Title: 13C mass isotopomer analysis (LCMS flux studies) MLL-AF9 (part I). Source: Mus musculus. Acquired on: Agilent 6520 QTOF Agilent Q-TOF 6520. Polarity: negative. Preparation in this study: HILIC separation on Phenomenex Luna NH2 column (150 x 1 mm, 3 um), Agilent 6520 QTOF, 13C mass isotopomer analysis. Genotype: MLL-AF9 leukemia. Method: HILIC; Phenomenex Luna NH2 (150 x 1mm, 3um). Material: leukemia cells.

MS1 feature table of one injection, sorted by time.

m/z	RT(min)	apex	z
658.577	32.96	1.4e3	-
702.522	32.97	1.8e3	-
588.522	32.97	1.3e3	-
249.972	32.97	1.3e3	-
443.234	33.02	2.8e3	-
388.131	33.02	1.4e3	-
504.097	33.02	1.4e3	-
769.561	33.02	1.3e3	-
752.545	33.04	2.0e3	-
658.572	33.04	1.6e3	-
829.591	33.06	2.2e3	-
773.154	33.07	1.4e3	-
331.100	33.07	1.4e3	-
330.080	33.09	1.5e3	-
330.917	33.11	2.3e3	-
389.307	33.11	1.3e3	-
400.051	33.12	1.4e3	-
657.490	33.12	1.2e3	-
359.114	33.14	1.5e3	-
831.597	33.16	1.9e3	-
632.512	33.19	1.7e3	-
388.129	33.21	1.4e3	-
765.582	33.24	1.4e3	-
672.607	33.26	1.5e3	-
828.587	33.27	3.9e3	-
677.535	33.27	2.0e3	1
345.092	33.29	2.3e3	-
737.533	33.29	2.2e3	-
312.907	33.29	1.9e3	-
852.636	33.29	1.8e3	-
329.089	33.29	1.7e3	-
232.923	33.32	1.6e3	-
516.153	33.34	1.4e3	-
345.089	33.37	2.5e3	-
793.559	33.41	1.2e3	-
625.459	33.42	1.7e3	-
311.169	33.42	1.5e3	-
865.629	33.44	1.3e3	-
669.607	33.46	1.9e3	-
558.487	33.46	1.6e3	-
